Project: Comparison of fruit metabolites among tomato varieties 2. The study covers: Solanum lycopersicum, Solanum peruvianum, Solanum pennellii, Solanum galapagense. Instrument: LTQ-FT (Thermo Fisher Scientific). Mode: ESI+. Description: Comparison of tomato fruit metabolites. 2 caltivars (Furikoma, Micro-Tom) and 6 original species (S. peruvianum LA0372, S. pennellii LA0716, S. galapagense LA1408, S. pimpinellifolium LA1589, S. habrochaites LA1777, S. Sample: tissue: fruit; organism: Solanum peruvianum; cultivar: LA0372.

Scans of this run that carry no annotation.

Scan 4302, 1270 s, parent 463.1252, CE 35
strong (>30%): 315.1800 444.6507 445.2952
medium (5-30%): 163.0924 269.3136 301.1956 316.2001 343.2598 360.8181 367.1295 368.2077 370.3931 373.3733 387.2712 409.1944 415.2734 427.2007 427.9189 446.1005 454.4154
weak (<5%): 194.9891 255.2878 270.0216 273.2980 361.9622

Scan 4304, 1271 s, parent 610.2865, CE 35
strong (>30%): 397.2926 398.2316 448.2157 449.2372 578.2831
medium (5-30%): 195.0724 196.1675 236.1296 365.2201 366.3372 369.2494 436.3235 437.2208 577.5401 592.3332
weak (<5%): 237.1866 368.2469 435.3903

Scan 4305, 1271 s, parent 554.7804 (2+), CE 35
strong (>30%): 500.0718 518.3373 536.4025 537.4026 538.3851 539.0031 542.4706 633.5397 690.6282 691.4850
medium (5-30%): 234.0771 344.1226 406.7735 426.8327 457.4481 486.2657 490.7819 514.0207 520.2770 524.7711 576.3348 577.5511 583.4443 632.8909 649.3663 676.8647 677.8281 747.5085

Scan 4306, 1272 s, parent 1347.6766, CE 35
strong (>30%): 890.5139 1297.8657
medium (5-30%): 646.4090 678.2347 804.1203 1029.1541 1135.0725 1290.9321

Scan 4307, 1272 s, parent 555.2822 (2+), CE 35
strong (>30%): 537.2208 538.3058
medium (5-30%): 189.1836 271.1508 307.7802 316.3470 361.5831 363.2617 377.3309 393.0773 407.2616 424.1966 446.9949 453.9790 468.7654 473.1656 478.3701 481.0767 501.0966 519.2530 530.7411 543.2607 546.2585 548.9908 568.7593 612.5532 732.8357 952.4927

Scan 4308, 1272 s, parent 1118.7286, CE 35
strong (>30%): 504.4829 606.4376 750.5104 956.4166 957.2013 1043.3356 1086.1697
medium (5-30%): 366.2569 417.3793 467.3954 473.4023 552.6484 588.1493 659.4890 714.4740 732.5999 747.8717 794.1085 806.4010 877.3835 938.3685 975.3053 986.6450 1058.2668 1100.3905

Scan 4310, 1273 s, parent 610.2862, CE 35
strong (>30%): 397.2278 398.2347 448.2375 449.2972 578.2729
medium (5-30%): 195.0685 196.1558 236.1895 365.2143 366.2377 368.2565 369.2000 436.1533 437.1172
weak (<5%): 237.2810 592.2389

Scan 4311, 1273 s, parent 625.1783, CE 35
strong (>30%): 317.0611
medium (5-30%): 413.1357 478.8851 606.4490 607.2688

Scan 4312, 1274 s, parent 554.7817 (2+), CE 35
strong (>30%): 518.2169 536.1213 548.0552 633.0145
medium (5-30%): 380.1486 417.5968 447.3426 458.2563 468.7259 482.1668 489.9444 500.2606 506.9643 529.0610 532.5892 537.2098 538.6268 540.1852 542.8625 625.2961 633.9528 668.9561 680.1262 682.9883 690.9479 692.0269 702.3827 749.7874

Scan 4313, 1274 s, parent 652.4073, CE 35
strong (>30%): 592.3517
medium (5-30%): 545.1893 574.4826 634.4048

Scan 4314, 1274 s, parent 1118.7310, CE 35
strong (>30%): 750.1689 871.9521 965.4117 1026.3888 1059.4500 1098.9218
medium (5-30%): 424.2773 606.0787 713.2924 794.4974 795.3547 799.4945 867.3605 1030.6357 1058.4597 1100.2832
weak (<5%): 988.8445

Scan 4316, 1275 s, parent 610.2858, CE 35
strong (>30%): 397.2399 398.2174 448.1938 449.2097 578.2442
medium (5-30%): 195.0650 236.1909 365.1998 366.2188 368.2270 369.2960 436.1674 437.1425
weak (<5%): 435.3216 592.3786

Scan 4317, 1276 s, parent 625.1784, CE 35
strong (>30%): 317.0946
medium (5-30%): 413.3049 479.0406 606.3428 607.2873

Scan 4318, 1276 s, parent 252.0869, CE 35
strong (>30%): 206.0682 233.9406

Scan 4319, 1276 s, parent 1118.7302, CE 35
strong (>30%): 418.8101 500.3785 722.4849 750.6221 799.6131 810.9297 823.4272 938.7131 965.5084 1082.3884 1100.8990
medium (5-30%): 583.6415 586.2692 657.3560 955.6741 986.2949 1058.6699

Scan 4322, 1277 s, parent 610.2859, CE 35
strong (>30%): 397.1840 398.2211 448.1766 449.2021
medium (5-30%): 195.0647 236.1897 365.4293 366.3160 368.2053 369.2578 436.0995 437.2545 578.2635
weak (<5%): 196.1177 592.2299

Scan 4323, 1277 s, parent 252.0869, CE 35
strong (>30%): 206.0557 233.9663

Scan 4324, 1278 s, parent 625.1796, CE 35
strong (>30%): 317.1018 607.3049
medium (5-30%): 381.1791 395.2648 413.3496 479.0132 606.3400
weak (<5%): 593.2170

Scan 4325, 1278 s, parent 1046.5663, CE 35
strong (>30%): 1028.4473

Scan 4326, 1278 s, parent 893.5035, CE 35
strong (>30%): 563.2393 569.1722 572.1836 580.8637 581.8099 599.1811 731.0554 736.9406 748.5779 761.0363 801.8709 810.9987 847.9547 875.1006
medium (5-30%): 383.6766 419.2773 429.4606 472.3326 585.3315 598.1785 670.9566 680.4932 694.9912 728.2075 766.5584 810.3105 861.2420

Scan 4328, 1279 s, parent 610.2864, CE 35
strong (>30%): 397.2158 398.2667 448.2568 449.2438 578.2499
medium (5-30%): 195.0728 196.1372 236.1704 365.3083 366.2537 368.0646 369.2762 436.1329 437.2331 592.3340
weak (<5%): 237.1638

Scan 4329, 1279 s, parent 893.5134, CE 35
strong (>30%): 419.2086 581.1260 599.1492 731.2797 761.1755 809.4180
medium (5-30%): 383.2371 401.3958 435.0185 437.2853 464.8895 482.9391 497.3773 515.5480 533.0724 551.2447 685.5401 743.4634 779.1695 781.3123 820.8914 833.0096 857.2194 860.9901 875.2992

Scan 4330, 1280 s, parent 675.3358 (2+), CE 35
strong (>30%): 639.2317 657.0641
medium (5-30%): 396.3295 500.5526 504.3040 505.4253 513.3796 544.2845 577.3488 594.8582 602.0690 609.7477 621.6861 631.0928 643.3825 644.1822 647.1967 657.7491 783.3135 827.3463 1060.9856
weak (<5%): 341.0157 438.0540 460.5694 490.0027 508.2578 615.1344 951.0672

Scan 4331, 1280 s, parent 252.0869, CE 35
strong (>30%): 206.0870 233.9783
medium (5-30%): 207.1945

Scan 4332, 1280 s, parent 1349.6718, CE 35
strong (>30%): 1187.4771 1293.0942 1331.6305
medium (5-30%): 1289.3196

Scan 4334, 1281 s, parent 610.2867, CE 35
strong (>30%): 397.2544 398.2598 448.2690 449.2618 578.2065
medium (5-30%): 195.1262 196.1410 365.2603 366.2103 369.2477 436.2384 437.2233
weak (<5%): 236.1787 237.2740 592.1184

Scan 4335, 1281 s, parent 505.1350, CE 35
strong (>30%): 163.1556 324.8900 444.3304 445.3524 486.8114 487.4797
medium (5-30%): 181.1944 217.1498 253.1989 257.0944 290.1654 299.2056 327.2530 342.0499 343.2526 357.4089 414.4778 415.3286 423.4226 430.4030 436.1472 450.2663 451.2254 459.0019 460.2697 469.1662 483.4817 488.3083

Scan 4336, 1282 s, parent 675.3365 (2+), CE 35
strong (>30%): 520.3128 639.2402 657.2335
medium (5-30%): 248.0817 318.3840 359.2108 427.2969 477.4080 508.8094 512.3483 513.1841 517.1755 518.3154 536.3171 542.8029 549.2798 559.9560 573.4151 585.3937 599.4671 603.0141 604.0617 614.2695 643.5058 783.2979 862.6827 1001.6094 1009.0784

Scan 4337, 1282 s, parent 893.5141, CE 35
strong (>30%): 273.3319 419.3032 599.0900 730.9896 734.7646 748.0057 761.0934 815.8491 817.0655
medium (5-30%): 307.9530 325.3848 401.0260 406.8748 533.1677 580.4699 581.2791 682.4055 732.3928 747.3917 762.1176 811.5813 861.2554 862.8200 874.9946
weak (<5%): 736.1760 875.8809

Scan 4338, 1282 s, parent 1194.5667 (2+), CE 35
strong (>30%): 666.3340 885.5621 966.4338 1113.4520
medium (5-30%): 606.3286 768.4015 804.4454 810.4005 825.4550 828.3357 846.4722 855.3143 876.4314 936.4535 957.3386 1032.6294 1044.5037 1047.2311 1083.3308 1104.4181 1122.3479 1128.3459 1164.4438 1266.3772 1428.4702 1560.5062 1722.5599 1769.6652

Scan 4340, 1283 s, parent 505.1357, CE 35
strong (>30%): 444.3328 445.3438 486.3788 487.2121
medium (5-30%): 145.0143 162.9724 181.0952 223.1999 257.2733 261.2010 291.1917 307.1564 324.6986 325.3663 331.1815 335.2186 342.3461 343.2585 363.2689 384.2309 416.2746 436.1995 451.3690 460.4086 463.2807 468.3774 469.3420 488.2284

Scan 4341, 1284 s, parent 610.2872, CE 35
strong (>30%): 397.2569 398.2499 448.2811 449.2181 578.2507
medium (5-30%): 195.0520 196.1432 236.2507 365.2006 366.2102 368.2576 369.2378 436.1339 437.2252

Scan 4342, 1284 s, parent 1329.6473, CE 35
strong (>30%): 1122.2812

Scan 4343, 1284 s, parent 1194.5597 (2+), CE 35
strong (>30%): 666.2905 885.3726 966.3252 1113.3234 1128.4993 1560.4440
medium (5-30%): 606.3081 768.4596 774.3267 804.3570 828.3813 846.3922 855.3693 876.4982 882.2167 936.4928 942.3431 957.3566 967.0468 1044.5005 1047.4172 1104.3853 1114.1101 1122.2650 1164.5002 1266.4070 1428.5748 1722.4911

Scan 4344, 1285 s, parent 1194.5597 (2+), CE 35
strong (>30%): 666.3728 855.4724 876.3145 885.4879 936.4332 966.3168 1113.2517 1722.5228
medium (5-30%): 588.3906 606.4073 738.4202 768.4050 804.2753 828.3992 846.2037 882.5089 900.4456 957.3949 1032.2795 1038.4264 1047.3301 1083.2085 1104.2322 1128.3323 1164.3153 1266.3901 1560.5614 1769.4886

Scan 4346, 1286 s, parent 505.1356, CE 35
strong (>30%): 444.2173 445.3051 487.1118
medium (5-30%): 163.1383 173.1772 207.2310 215.1496 260.0534 325.0555 328.3345 343.1772 351.3081 384.9070 415.0310 419.2310 448.9683 451.3156 462.9388 469.5691 486.0938 487.7538
weak (<5%): 321.2206 477.4817

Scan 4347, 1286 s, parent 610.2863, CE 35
strong (>30%): 397.1849 398.2070 448.2087 449.1769 578.1989
medium (5-30%): 195.0595 196.0981 236.1807 365.1537 366.2484 368.1925 369.3240 436.1765 437.1242
weak (<5%): 237.2552

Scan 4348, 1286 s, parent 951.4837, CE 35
strong (>30%): 519.2037 632.2047 645.4113 757.2322 788.1495 789.2990 908.3983 915.0178 918.9891 933.2737
medium (5-30%): 333.0160 334.0116 335.2687 497.1667 577.3887 626.0688 627.5070 727.5515 745.6143
weak (<5%): 669.3568

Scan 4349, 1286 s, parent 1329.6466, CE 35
strong (>30%): 951.4589

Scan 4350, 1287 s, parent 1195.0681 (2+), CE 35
strong (>30%): 885.4470 966.4204 1113.3374
medium (5-30%): 588.4568 606.4697 666.3795 768.4208 804.4644 828.3146 846.5917 855.4407 876.4185 900.4343 936.4500 957.4658 1032.3669 1038.8174 1044.4258 1047.3424 1083.5461 1104.4792 1114.0023 1119.4381 1128.2969 1164.3763 1266.3379 1560.5118 1722.4147

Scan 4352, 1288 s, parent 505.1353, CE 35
strong (>30%): 444.3987 445.3623 487.1924
medium (5-30%): 163.0485 187.1817 257.2704 289.9931 325.3272 329.2779 333.3487 343.1337 344.9777 356.9722 374.1366 407.7345 411.4342 453.5455 461.2695 469.1840 496.2780
weak (<5%): 178.9362 229.1807 300.0826 404.1292 405.2236 442.1076 458.6688 475.1275

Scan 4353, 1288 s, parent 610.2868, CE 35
strong (>30%): 397.2501 398.2556 448.2519 449.2468 578.2409
medium (5-30%): 195.1530 196.1556 236.0982 365.1860 366.2159 368.1755 369.1395 436.2075 437.2712
weak (<5%): 592.3653

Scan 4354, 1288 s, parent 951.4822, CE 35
strong (>30%): 332.0974 653.2432 663.4741 687.0914 789.2730 840.7369 915.3375 919.5043 933.2834
medium (5-30%): 317.2110 333.1669 450.1736 492.9595 496.1379 497.2538 624.3525 684.9330 744.8033 771.6552 786.7238 788.4660 837.5292 891.4885 928.8690

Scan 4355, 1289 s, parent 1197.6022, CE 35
strong (>30%): 938.6716 960.2887 968.1016 968.8551 1115.8323
medium (5-30%): 414.6796 416.2182 461.9633 590.3636 607.4720 668.6584 669.4036 694.1080 741.0549 760.2238 769.5151 788.5933 822.0694 830.2725 857.2766 871.4359 880.5909 887.6455 967.3042 1049.9648 1065.1417 1108.4503 1179.4303

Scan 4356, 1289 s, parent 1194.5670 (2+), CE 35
strong (>30%): 666.2807 855.3856 876.2939 885.3936 966.4080 1113.4760 1128.4271 1266.4536 1722.4919
medium (5-30%): 444.3571 606.3079 768.3798 774.5071 804.3759 828.4471 846.6235 936.4967 957.5392 967.0205 1032.6821 1044.4541 1047.4088 1104.4929 1164.3850 1165.0150 1428.3955 1560.5326 1769.7394

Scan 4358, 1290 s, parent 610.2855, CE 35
strong (>30%): 397.2198 398.2321 448.1870 449.2459
medium (5-30%): 195.1418 196.1637 236.2240 366.2681 369.2365 436.1978 437.2206 577.8304 578.4357
weak (<5%): 365.2532 368.2108 435.2629 592.3438

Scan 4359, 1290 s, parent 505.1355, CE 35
strong (>30%): 430.4169 445.2964 486.3769 487.1852
medium (5-30%): 209.2607 211.1853 221.2301 256.0346 257.2540 343.1790 356.3121 359.2634 381.1863 385.2092 391.0733 409.4970 415.2233 416.1272 428.9852 431.3655 444.3716 451.2136 459.9173 461.2384 468.4271 469.2114 488.2109
weak (<5%): 452.9361

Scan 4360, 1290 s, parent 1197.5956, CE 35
strong (>30%): 848.4425 858.4664 887.9661 922.8978 937.5782 1004.5055 1104.4199 1115.6814 1167.0039 1179.4712
medium (5-30%): 379.3301 504.2179 507.8722 560.4940 628.2197 668.6558 722.0750 780.5407 878.6649 886.9395 901.5889 935.8368 938.8223 958.9697 968.7042 972.3950 1011.4492 1069.2649

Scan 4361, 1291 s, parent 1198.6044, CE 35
strong (>30%): 625.3530 706.4926 969.5012 976.3615 1006.4752 1105.6510 1180.2395
medium (5-30%): 821.3746 1077.4447

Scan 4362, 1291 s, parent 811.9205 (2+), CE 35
strong (>30%): 680.9218 737.1391
medium (5-30%): 666.9017 680.1562 723.3463 738.0670 788.9849 794.1236 1164.4951 1165.4739 1166.5009
weak (<5%): 666.1385 802.6050 1067.4978 1222.5828 1223.4979

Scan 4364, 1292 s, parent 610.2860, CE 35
strong (>30%): 397.2836 398.2922 448.2257 449.3136 578.3101
medium (5-30%): 195.1118 236.2171 237.2423 365.2435 366.3186 368.3528 369.1992 436.2314 437.2601 592.2966
weak (<5%): 196.1800 593.1581
